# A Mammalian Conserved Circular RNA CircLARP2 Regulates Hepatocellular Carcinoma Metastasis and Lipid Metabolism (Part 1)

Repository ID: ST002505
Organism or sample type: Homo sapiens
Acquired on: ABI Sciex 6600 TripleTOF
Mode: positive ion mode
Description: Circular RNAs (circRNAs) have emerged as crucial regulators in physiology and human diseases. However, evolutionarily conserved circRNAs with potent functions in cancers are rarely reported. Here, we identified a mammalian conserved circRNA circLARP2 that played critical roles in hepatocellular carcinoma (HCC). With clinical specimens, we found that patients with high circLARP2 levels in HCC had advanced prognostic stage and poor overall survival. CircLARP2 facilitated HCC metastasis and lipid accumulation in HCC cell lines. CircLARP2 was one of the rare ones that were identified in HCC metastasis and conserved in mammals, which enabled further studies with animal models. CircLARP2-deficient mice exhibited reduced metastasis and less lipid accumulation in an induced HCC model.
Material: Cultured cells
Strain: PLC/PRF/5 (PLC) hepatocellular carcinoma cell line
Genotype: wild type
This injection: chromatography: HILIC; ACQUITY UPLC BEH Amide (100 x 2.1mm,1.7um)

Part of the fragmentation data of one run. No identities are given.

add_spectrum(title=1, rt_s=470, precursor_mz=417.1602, masses=np.array([70.064,122.026,123.052,127.089,133.052,140.040,155.078,159.087,187.060,201.994,219.993,220.007,227.098,244.162,245.076,284.119]), heights=np.array([9999,1999,1999,3999,1999,1999,3999,1999,3999,1999,1999,1999,1999,1999,3999,3999]))

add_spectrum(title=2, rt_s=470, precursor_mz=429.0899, masses=np.array([98.030,130.047,133.997,136.062,137.059,155.988,177.024,178.039,179.024,231.037,231.054,233.030,233.094,237.013,237.030,251.052,300.049,349.069]), heights=np.array([567,1584,378,8422,9999,378,756,378,945,378,378,567,567,567,567,945,1810,2261]))

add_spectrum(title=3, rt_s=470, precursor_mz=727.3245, masses=np.array([86.091,137.059,141.099,297.150,386.135,398.198,426.190,426.225,428.031,431.185,451.163,668.336,727.334]), heights=np.array([401,801,401,401,401,401,1603,801,401,401,401,401,9999]))

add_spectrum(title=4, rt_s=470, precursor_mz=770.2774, masses=np.array([730.191,730.248,730.282,767.920,770.270]), heights=np.array([881,1761,1761,881,9999]))

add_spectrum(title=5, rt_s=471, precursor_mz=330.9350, masses=np.array([76.037,84.044,85.008,88.037,98.979,112.014,112.026,114.040,125.066,130.028,134.036,134.046,169.059,180.077,215.036,216.897,244.160]), heights=np.array([1999,9999,1999,3999,1999,3999,9999,3999,3999,9999,1999,1999,6000,1999,1999,1999,1999]))

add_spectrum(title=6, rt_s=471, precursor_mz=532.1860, masses=np.array([85.026,97.024,106.047,136.061,175.113,211.059,220.085,250.078,259.073,268.107,284.124,417.142,452.036,514.200,514.254]), heights=np.array([2500,2500,9999,5000,2500,2500,2500,2500,2500,5000,2500,2500,7499,2500,2500]))

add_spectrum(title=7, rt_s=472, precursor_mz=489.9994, masses=np.array([70.067,112.084,130.043,148.060,177.032,177.048,181.001,181.008,198.031,211.026,231.044,235.021,256.089,310.108,339.213,355.047,355.076,355.089]), heights=np.array([421,421,421,421,842,421,842,421,9999,842,421,842,421,421,421,842,2104,842]))

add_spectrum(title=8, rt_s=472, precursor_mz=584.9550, masses=np.array([70.063,97.020,176.994,227.094,256.967,274.973,292.987,300.128,324.037,336.950,352.958,358.172,370.987,371.016,404.999,468.949,468.970,468.983]), heights=np.array([126,126,9999,126,252,946,4816,126,126,252,126,126,630,126,126,252,126,252]))

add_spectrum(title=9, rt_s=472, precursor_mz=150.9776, masses=np.array([80.976]), heights=np.array([9999]))

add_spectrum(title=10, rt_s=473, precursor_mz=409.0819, masses=np.array([97.026,133.058,181.067,185.033,199.073,212.052,231.044,288.065,329.009,355.097]), heights=np.array([1189,1189,1189,1189,1189,2379,9999,1189,1189,1189]))

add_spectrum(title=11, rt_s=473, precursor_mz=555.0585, masses=np.array([134.043,170.057,227.052,238.107,245.079,263.060,263.083,263.133,356.165,397.232,482.660,537.142]), heights=np.array([2756,919,919,919,9999,919,2756,919,919,919,919,919]))

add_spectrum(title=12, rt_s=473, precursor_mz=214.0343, masses=np.array([46.062,70.065,70.072,98.980,108.054]), heights=np.array([5000,9999,9999,5000,9999]))

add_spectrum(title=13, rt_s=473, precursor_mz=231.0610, masses=np.array([55.051,70.059,88.037,97.028,98.987,116.066]), heights=np.array([9999,9999,9999,9999,9999,9999]))

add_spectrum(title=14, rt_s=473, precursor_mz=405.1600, masses=np.array([41.041,69.029,69.042,84.048,97.028,101.071,102.051,113.033,130.056,147.076,176.993,195.075,223.068,227.065,241.072,241.083,258.106,259.091]), heights=np.array([218,327,218,1110,9999,665,436,546,982,803,546,546,436,327,327,1197,893,546]))

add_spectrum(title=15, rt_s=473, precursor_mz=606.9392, masses=np.array([70.066,84.041,97.022,129.110,155.080,283.012,314.962,347.014,358.939,606.933]), heights=np.array([949,475,475,949,475,475,9999,475,949,949]))

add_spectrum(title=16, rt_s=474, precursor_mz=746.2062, masses=np.array([195.092,405.014,457.196,506.095,588.260,588.287,599.279,618.393,633.345,743.919]), heights=np.array([5000,9999,5000,5000,9999,9999,5000,5000,5000,5000]))

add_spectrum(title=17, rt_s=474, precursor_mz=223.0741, masses=np.array([44.049,56.050,61.007,70.068,88.023,95.029,112.050,134.025]), heights=np.array([159,732,159,159,9999,159,397,3601]))

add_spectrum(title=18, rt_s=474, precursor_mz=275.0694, masses=np.array([72.078,74.010,84.037,84.047,84.083,88.022,97.027,98.000,98.981,99.016,112.019,112.046,114.042,130.076,142.032,147.029,172.034,176.992]), heights=np.array([3332,3332,3332,6664,6664,3332,9999,3332,6664,3332,6664,6664,6664,3332,3332,3332,3332,6664]))

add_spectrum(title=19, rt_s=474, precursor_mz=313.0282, masses=np.array([70.062,97.024,98.021,120.967,177.992,179.998,192.036,197.050,215.048,295.018]), heights=np.array([9999,9999,9999,9999,9999,9999,9999,9999,9999,9999]))

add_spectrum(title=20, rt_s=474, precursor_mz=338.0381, masses=np.array([46.067,57.067,70.061,81.067,83.083,104.100,125.093,126.072,131.032,145.007,149.124,183.020,217.135,296.337]), heights=np.array([5000,9999,9999,5000,5000,5000,5000,5000,5000,5000,5000,5000,5000,5000]))

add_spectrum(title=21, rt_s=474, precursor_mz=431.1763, masses=np.array([70.062,70.069,130.049,137.061,141.094,147.063,148.050,199.105,217.083,227.113,245.072,270.143,298.105]), heights=np.array([9999,9999,9999,9999,9999,9999,9999,9999,9999,9999,9999,9999,9999]))

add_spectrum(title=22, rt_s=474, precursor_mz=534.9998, masses=np.array([86.099,104.053,127.033,176.989,177.002,292.977,324.042,326.155]), heights=np.array([2500,2500,2500,9999,7499,2500,2500,2500]))

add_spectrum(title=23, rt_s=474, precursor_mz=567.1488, masses=np.array([70.062,72.077,120.080,129.104,233.112,270.108,431.244,450.707,470.109,567.150]), heights=np.array([9999,9999,9999,9999,9999,9999,9999,9999,9999,9999]))

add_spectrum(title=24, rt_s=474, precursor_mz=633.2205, masses=np.array([70.061,274.137,422.197,597.758,631.294,633.227]), heights=np.array([1180,1180,1180,1180,1180,9999]))

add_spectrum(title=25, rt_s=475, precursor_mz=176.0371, masses=np.array([60.056,70.062,71.069,74.002,84.080,112.017]), heights=np.array([1228,3684,9999,1228,1228,2456]))

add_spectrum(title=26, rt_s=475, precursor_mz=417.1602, masses=np.array([70.063,88.034,116.067,127.082,130.051,134.052,148.060,155.077,156.081,169.059,169.092,199.099,227.101,284.117,302.090,320.108,330.090,417.162]), heights=np.array([9999,995,995,995,1991,2986,995,995,995,995,995,4975,3982,1991,1991,1991,1991,1991]))

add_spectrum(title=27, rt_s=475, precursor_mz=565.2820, masses=np.array([70.065,126.055,130.044,204.087,273.030,292.979,306.134,362.181,362.213,399.203,417.170,445.229,459.750,497.284]), heights=np.array([9999,9999,5000,5000,5000,5000,5000,5000,9999,5000,5000,5000,5000,5000]))

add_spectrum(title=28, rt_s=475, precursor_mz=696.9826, masses=np.array([70.060,97.027,110.066,113.031,176.996,177.007,209.055,227.069,256.956,274.975,289.022,292.972,307.034,325.049,372.954,405.010,581.001,599.003]), heights=np.array([475,9999,475,475,3469,1423,475,1423,475,2497,475,4497,1898,949,1898,7538,949,949]))

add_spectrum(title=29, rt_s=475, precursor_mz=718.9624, masses=np.array([70.062,195.110,296.944,314.959,329.003,425.674,426.977,427.006,440.235,490.937,516.095,649.017]), heights=np.array([608,608,608,7450,608,608,5991,9999,608,608,1216,608]))

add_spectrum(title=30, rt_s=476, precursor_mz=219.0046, masses=np.array([44.048,60.044,65.036,83.049,84.047,84.078,93.031,136.932,146.048,201.070]), heights=np.array([5000,5000,5000,9999,9999,5000,5000,5000,5000,5000]))

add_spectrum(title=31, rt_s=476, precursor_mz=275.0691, masses=np.array([84.046,114.031,116.016,131.027,136.069,172.041,215.999]), heights=np.array([9999,9999,9999,9999,9999,9999,9999]))

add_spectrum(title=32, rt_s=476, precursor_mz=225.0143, masses=np.array([43.017,56.045,57.031,69.031,88.021,89.028,90.015,90.028,98.984,101.009,107.057,109.023,125.069,136.026]), heights=np.array([1999,1999,1999,3999,6000,1999,9999,1999,1999,3999,1999,6000,3999,3999]))

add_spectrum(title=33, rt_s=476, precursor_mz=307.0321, masses=np.array([59.060,97.030,112.014,112.025,116.010,140.010,158.029,162.018,169.050,176.992,186.022,186.032,186.036,197.032,214.023,215.042,243.044]), heights=np.array([1550,3100,1550,4648,1550,3100,3100,1550,3100,1550,9999,1550,1550,1550,3100,4648,6201]))

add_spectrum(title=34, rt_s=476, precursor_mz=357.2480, masses=np.array([70.061,71.080,72.083,84.079,97.031,129.104,142.076,173.125,179.025,229.145,229.164,242.142,357.245]), heights=np.array([1597,1597,3193,3193,1597,3193,1597,1597,1597,1597,1597,1597,9999]))

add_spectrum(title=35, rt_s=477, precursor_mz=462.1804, masses=np.array([70.062,73.047,102.049,129.077,133.060,134.049,152.052,170.053,173.090,195.078,201.093,205.090,212.087,212.106,213.097,230.114,341.032,444.171]), heights=np.array([5000,5000,5000,5000,9999,5000,5000,9999,5000,9999,5000,5000,5000,9999,5000,9999,9999,9999]))

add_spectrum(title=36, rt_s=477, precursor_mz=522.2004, masses=np.array([70.061,126.057,132.062,152.057,173.046,190.080,204.091,227.061,256.087,273.114,302.086,319.123,344.015,393.028]), heights=np.array([5000,9999,5000,5000,5000,9999,9999,5000,5000,5000,5000,9999,5000,9999]))

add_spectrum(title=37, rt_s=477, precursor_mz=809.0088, masses=np.array([69.030,97.027,227.050,274.954,274.978,292.975,307.030,307.057,325.042,372.943,386.998,405.016,405.053,484.965,484.984,485.021,501.008,501.040]), heights=np.array([578,3769,578,1155,2311,1733,1733,1733,1733,578,578,9999,578,2876,4416,1155,578,1155]))

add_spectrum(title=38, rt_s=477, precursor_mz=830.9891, masses=np.array([104.053,200.917,249.046,314.967,329.019,426.998,506.945,506.958,700.952,733.020,825.068]), heights=np.array([208,208,208,417,208,9999,626,417,208,208,208]))

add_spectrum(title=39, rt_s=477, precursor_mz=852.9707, masses=np.array([204.089,426.986,444.290,448.970,528.921,528.947,586.819,795.386,831.434]), heights=np.array([749,749,749,9999,2246,2995,749,749,749]))

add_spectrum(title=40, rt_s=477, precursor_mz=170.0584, masses=np.array([42.032,44.049,56.049,57.059,68.049,70.062,72.078,83.063,96.066,97.074,109.077,124.091]), heights=np.array([475,842,285,390,227,1241,9999,807,408,201,225,938]))

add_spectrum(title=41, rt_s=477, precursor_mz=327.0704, masses=np.array([88.047,96.044,97.024,98.029,98.987,112.052,115.058,115.067,124.036,136.049,184.076,195.000]), heights=np.array([2500,2500,7499,2500,9999,2500,5000,2500,2500,2500,2500,2500]))

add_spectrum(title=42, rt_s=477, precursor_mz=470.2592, masses=np.array([70.066,84.083,207.034,226.155,244.156,244.169,330.928,337.208,337.234,386.091,470.259]), heights=np.array([1578,9999,789,789,1578,789,789,789,1578,789,5712]))

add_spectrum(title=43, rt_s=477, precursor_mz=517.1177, masses=np.array([70.068,86.097,97.031,136.058,170.059,299.048,348.062,470.246]), heights=np.array([3545,1772,3545,7089,3545,1772,9999,1772]))

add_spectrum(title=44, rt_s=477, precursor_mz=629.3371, masses=np.array([70.063,86.096,104.043,129.101,183.107,183.147,230.097,301.175,301.190,485.318,513.309,606.327]), heights=np.array([5000,9999,5000,5000,5000,5000,5000,5000,9999,5000,5000,5000]))

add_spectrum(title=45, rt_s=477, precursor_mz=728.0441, masses=np.array([70.063,112.052,288.158,306.028,324.049,324.062,366.131,426.983,599.206]), heights=np.array([1000,3000,1000,1000,9999,3000,1000,1999,1000]))

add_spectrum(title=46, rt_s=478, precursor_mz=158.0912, masses=np.array([70.067,82.048,83.057,84.057,84.065,98.100,110.075,112.023,112.062,112.071]), heights=np.array([9999,3332,6664,3332,3332,3332,6664,3332,6664,3332]))

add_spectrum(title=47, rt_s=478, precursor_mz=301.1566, masses=np.array([70.065,72.076,85.074,86.095,89.032,97.026,100.015,104.106,132.070,156.150,184.072,218.923]), heights=np.array([9999,3332,3332,3332,6664,6664,3332,9999,3332,3332,6664,3332]))

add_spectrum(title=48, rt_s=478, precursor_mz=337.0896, masses=np.array([60.052,70.063,97.024,98.032,108.054,124.039,125.030,125.041,125.050,125.075,154.084,158.087,182.078,204.894,337.086]), heights=np.array([1999,3999,1999,3999,9999,6000,1999,3999,1999,9999,1999,1999,1999,1999,1999]))

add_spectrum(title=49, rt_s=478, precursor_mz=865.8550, masses=np.array([70.062,71.066,72.080,143.120,189.121,283.146,453.241,548.328,601.316,619.375,860.476,861.432]), heights=np.array([2500,2500,9999,2500,2500,5000,2500,2500,2500,2500,2500,2500]))

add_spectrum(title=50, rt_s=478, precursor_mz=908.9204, masses=np.array([806.374]), heights=np.array([9999]))

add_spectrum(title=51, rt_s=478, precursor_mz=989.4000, masses=np.array([72.082,189.113,354.179,453.232,524.248,641.333,641.361,642.340,878.121,948.506,962.214,962.362,962.667,962.802,966.731,972.682,986.832,989.411]), heights=np.array([6666,3333,3333,3333,3333,6666,6666,6666,3333,3333,3333,6666,3333,6666,3333,9999,6666,9999]))

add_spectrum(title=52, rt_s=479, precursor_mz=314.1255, masses=np.array([122.058,212.112,240.087,240.113]), heights=np.array([5000,9999,5000,9999]))

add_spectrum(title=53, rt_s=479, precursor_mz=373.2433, masses=np.array([70.059,96.048,96.052,97.030,100.075,129.102,136.067,162.061,162.071,170.062,180.077,198.085,199.109,245.145,258.187,260.047,343.234,373.242]), heights=np.array([3332,3332,3332,3332,3332,3332,3332,6664,9999,3332,3332,6664,6664,6664,3332,3332,6664,9999]))

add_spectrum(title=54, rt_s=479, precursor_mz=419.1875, masses=np.array([56.052,60.056,70.060,113.061,116.061,133.062,136.058,158.094,175.117,206.039,224.064,238.902,245.077,249.097,269.116,304.143,304.160,304.180]), heights=np.array([1999,3999,1999,1999,1999,1999,1999,3999,9999,1999,1999,1999,1999,1999,1999,3999,7997,1999]))

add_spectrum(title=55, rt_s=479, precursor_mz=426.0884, masses=np.array([96.047,97.026,114.055,123.058,136.063,169.061,186.082,187.066,196.067,211.077,214.083,215.065,239.060,247.070,256.089,265.074,363.064,426.089]), heights=np.array([682,1889,2907,682,1137,909,2414,682,909,1186,9999,909,909,682,682,1527,909,1137]))

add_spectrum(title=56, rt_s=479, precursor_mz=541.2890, masses=np.array([70.062,70.068,86.096,126.061,211.014,213.034,214.081,231.040,235.012,312.915,315.184,315.201,408.076,442.940,442.973,466.105,513.277,541.289]), heights=np.array([6664,3332,3332,3332,3332,3332,3332,3332,3332,3332,3332,6664,3332,6664,3332,3332,3332,9999]))

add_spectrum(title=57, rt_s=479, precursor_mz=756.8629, masses=np.array([70.060,464.932,561.236,731.396,756.867]), heights=np.array([5000,5000,5000,5000,9999]))

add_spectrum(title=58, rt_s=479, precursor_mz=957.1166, masses=np.array([357.171,612.042,612.088,692.008,692.059,775.283,788.060,788.087,806.015,806.083,806.107,904.348,957.117]), heights=np.array([1687,1687,1687,1687,1687,1687,3373,1687,1687,8432,1687,1687,9999]))

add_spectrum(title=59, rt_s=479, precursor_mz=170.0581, masses=np.array([42.035,44.049,56.050,57.059,70.068,72.083,81.047,83.060,96.070,124.087]), heights=np.array([496,863,349,375,1114,9999,131,385,218,384]))

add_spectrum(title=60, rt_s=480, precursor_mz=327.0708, masses=np.array([80.972,88.043,96.040,96.051,97.028,98.032,98.036,98.981,115.064,115.072,124.042,153.066,166.058,167.052,184.070,229.085,238.062,309.143]), heights=np.array([3332,6664,6664,3332,6664,6664,6664,6664,9999,3332,3332,3332,3332,3332,3332,3332,3332,3332]))

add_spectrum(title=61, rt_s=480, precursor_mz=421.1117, masses=np.array([60.045,97.027,136.036,140.018,166.025,179.051,184.049,192.077,209.097,234.082,260.096,260.119,288.095,288.119,306.104,356.059,404.080,421.112]), heights=np.array([2500,7499,2500,2500,5000,2500,2500,7499,7499,5000,7499,5000,7499,5000,5000,5000,7499,9999]))

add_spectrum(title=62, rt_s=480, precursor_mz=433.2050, masses=np.array([70.065,110.070,116.061,150.050,173.055,175.118,287.152,304.165,354.139,415.212,416.172]), heights=np.array([9999,5000,5000,5000,5000,9999,5000,9999,5000,9999,5000]))

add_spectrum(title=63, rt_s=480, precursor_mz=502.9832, masses=np.array([97.030,113.038,130.046,176.987,227.069,238.103,243.070,245.156,259.071,259.093,274.970,404.996]), heights=np.array([9999,1160,1160,1160,2320,1160,1160,1160,1160,1160,1160,1160]))

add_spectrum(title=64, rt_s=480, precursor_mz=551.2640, masses=np.array([70.066,129.105,130.080,147.113,215.102,226.111,226.132,243.140,244.129,331.158,348.172,348.188,348.211,422.087,534.214]), heights=np.array([6668,6668,3334,9999,6668,6668,6668,9999,3334,3334,6668,9999,9999,3334,3334]))

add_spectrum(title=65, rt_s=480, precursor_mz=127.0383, masses=np.array([84.083]), heights=np.array([9999]))

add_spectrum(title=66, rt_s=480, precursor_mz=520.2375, masses=np.array([70.061,70.069,89.057,97.026,133.094,227.063,274.963,292.977,307.032,340.070,405.002,405.041,455.694,520.243]), heights=np.array([3999,1999,1999,9999,1999,1999,1999,1999,1999,1999,1999,1999,1999,1999]))

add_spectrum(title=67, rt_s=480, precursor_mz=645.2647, masses=np.array([70.065,116.066,120.083,121.078,146.070,165.107,200.135,241.011,241.043,259.111,276.130,277.135,359.189,448.949,448.970,449.187,466.257,645.257]), heights=np.array([1999,1999,9999,1999,3999,3999,1999,1999,3999,3999,7997,3999,1999,1999,1999,6000,1999,6000]))

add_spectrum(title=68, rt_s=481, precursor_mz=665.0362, masses=np.array([97.023,136.058,232.074,292.982,307.024,404.996,405.019,405.030,428.020,428.046,429.026,429.044,445.095,524.058,525.049,525.072,543.052,543.085]), heights=np.array([5082,6772,3386,3386,3386,3386,8466,3386,6772,6772,5082,8466,3386,6772,9999,5082,5082,6772]))

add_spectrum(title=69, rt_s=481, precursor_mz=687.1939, masses=np.array([70.059,70.066,104.045,127.084,155.080,209.006,231.044,235.019,355.068,426.983,427.003,427.029,484.083,484.102,484.127,484.161,540.776,661.387]), heights=np.array([1239,1239,1239,1239,1239,1239,1239,1239,7641,3715,4956,2478,2478,6166,9999,2478,2478,2478]))

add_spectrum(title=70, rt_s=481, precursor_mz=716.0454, masses=np.array([70.065,86.095,136.058,404.999,618.075,645.314,687.656,716.040]), heights=np.array([2485,1243,6210,1243,1243,1243,1243,9999]))

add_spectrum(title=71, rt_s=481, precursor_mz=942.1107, masses=np.array([330.057,643.270,756.349,855.417,903.507]), heights=np.array([5000,5000,9999,5000,5000]))

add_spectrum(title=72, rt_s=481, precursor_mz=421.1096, masses=np.array([97.021,112.049,165.114,166.033,192.067,192.093,193.058,194.028,209.101,223.038,234.089,260.105,288.083,288.095,386.074,404.089,404.106,421.106]), heights=np.array([1999,7997,1999,1999,6000,3999,3999,1999,1999,1999,6000,7997,6000,7997,3999,3999,3999,9999]))

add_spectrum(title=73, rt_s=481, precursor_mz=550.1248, masses=np.array([70.060,112.047,129.099,177.037,231.027,245.070,275.008,318.047,421.060,421.088,475.082,475.113,486.250]), heights=np.array([3332,3332,3332,6664,3332,3332,3332,3332,3332,9999,3332,3332,3332]))

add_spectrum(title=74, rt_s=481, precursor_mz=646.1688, masses=np.array([70.067,120.086,256.078,274.083,274.102,274.111,276.130,355.070,355.089,421.060,421.080,421.103,562.111,562.141,592.130,592.151,610.183,628.180]), heights=np.array([5000,5000,5000,7499,7499,9999,5000,7499,9999,5000,7499,5000,5000,5000,5000,5000,5000,5000]))
